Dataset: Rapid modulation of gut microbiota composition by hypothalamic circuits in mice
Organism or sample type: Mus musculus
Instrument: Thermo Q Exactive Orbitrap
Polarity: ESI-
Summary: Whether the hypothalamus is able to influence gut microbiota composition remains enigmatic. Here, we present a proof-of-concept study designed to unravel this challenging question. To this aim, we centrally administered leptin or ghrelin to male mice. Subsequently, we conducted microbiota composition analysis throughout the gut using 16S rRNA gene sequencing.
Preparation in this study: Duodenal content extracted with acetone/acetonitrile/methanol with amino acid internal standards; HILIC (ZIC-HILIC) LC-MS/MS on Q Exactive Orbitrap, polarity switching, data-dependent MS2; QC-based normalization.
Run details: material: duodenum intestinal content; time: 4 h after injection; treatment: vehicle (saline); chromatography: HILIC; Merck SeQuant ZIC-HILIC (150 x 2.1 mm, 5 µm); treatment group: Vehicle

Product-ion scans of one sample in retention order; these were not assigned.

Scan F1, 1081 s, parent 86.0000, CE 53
strong (>30%): 86.000 59.432
medium (5-30%): 63.300 63.183

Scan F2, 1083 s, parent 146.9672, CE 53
strong (>30%): 61.988

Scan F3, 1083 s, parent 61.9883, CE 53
strong (>30%): 61.988

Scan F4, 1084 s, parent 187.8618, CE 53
strong (>30%): 61.988 141.869 159.880
medium (5-30%): 187.862

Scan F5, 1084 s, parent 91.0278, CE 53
strong (>30%): 80.943 51.920 73.361 75.894 79.189 57.522 51.684

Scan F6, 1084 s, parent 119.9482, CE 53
strong (>30%): 61.988
medium (5-30%): 107.362 82.856 59.510 78.506

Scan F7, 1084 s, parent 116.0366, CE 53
strong (>30%): 83.008 55.989 69.316

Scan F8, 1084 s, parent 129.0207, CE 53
strong (>30%): 84.944
medium (5-30%): 73.306 51.870 87.228 83.474 54.596 91.732 54.089 53.824 50.553

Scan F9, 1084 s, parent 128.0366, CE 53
strong (>30%): 84.944
medium (5-30%): 56.048 69.885

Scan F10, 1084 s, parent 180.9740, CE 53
strong (>30%): 87.903 109.329 131.022 106.813 61.333

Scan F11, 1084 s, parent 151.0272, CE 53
strong (>30%): 151.027 91.992 76.380 59.734 54.100 59.260 73.152 81.914 50.595

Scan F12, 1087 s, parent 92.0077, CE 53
strong (>30%): 78.102 66.964 83.013

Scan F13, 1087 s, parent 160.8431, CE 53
strong (>30%): 160.843
medium (5-30%): 59.014 73.030 71.014
weak (<5%): 128.127

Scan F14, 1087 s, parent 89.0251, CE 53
strong (>30%): 89.025
weak (<5%): 87.010 71.014 75.485 79.221 79.815 59.483 83.249

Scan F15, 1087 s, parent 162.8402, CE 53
strong (>30%): 162.840
medium (5-30%): 61.988
weak (<5%): 140.113 115.882

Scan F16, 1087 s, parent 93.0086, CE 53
strong (>30%): 74.640 52.157 63.466

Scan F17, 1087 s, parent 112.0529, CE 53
strong (>30%): 112.053
medium (5-30%): 91.990 95.210 54.087 70.000 60.629

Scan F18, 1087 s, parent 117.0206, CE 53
strong (>30%): 73.030 117.021
medium (5-30%): 99.927 94.353 78.852 90.818 66.439 53.194

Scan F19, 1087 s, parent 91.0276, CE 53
strong (>30%): 71.485 68.062 54.565

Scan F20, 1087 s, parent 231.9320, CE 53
strong (>30%): 61.989 99.927
medium (5-30%): 93.919 65.008 91.858

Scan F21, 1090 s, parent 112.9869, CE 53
strong (>30%): 68.996
weak (<5%): 112.987

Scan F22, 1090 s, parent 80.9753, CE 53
strong (>30%): 64.990 63.311 70.622 69.608 57.252

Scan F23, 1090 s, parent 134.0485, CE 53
strong (>30%): 134.049 107.038
medium (5-30%): 92.026 91.990

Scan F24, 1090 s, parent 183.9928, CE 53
strong (>30%): 68.996 69.999
medium (5-30%): 57.976 113.990 112.987 91.990 88.905 57.906 52.018 93.900 82.106 54.929

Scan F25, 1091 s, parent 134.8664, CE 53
strong (>30%): 134.867 92.026 89.025 65.015 91.994
medium (5-30%): 91.989 53.939

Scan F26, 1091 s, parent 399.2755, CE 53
strong (>30%): 91.989 121.779 124.240 62.666 105.998 59.620

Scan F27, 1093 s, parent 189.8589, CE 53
strong (>30%): 61.988 143.866 161.877
weak (<5%): 189.859 91.993

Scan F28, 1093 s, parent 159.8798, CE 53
strong (>30%): 61.988 141.869 91.993 159.880
medium (5-30%): 71.085 52.072

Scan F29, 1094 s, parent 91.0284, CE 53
strong (>30%): 60.409 52.768 55.920

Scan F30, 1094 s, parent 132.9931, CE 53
strong (>30%): 68.996 115.005 71.014
medium (5-30%): 54.941
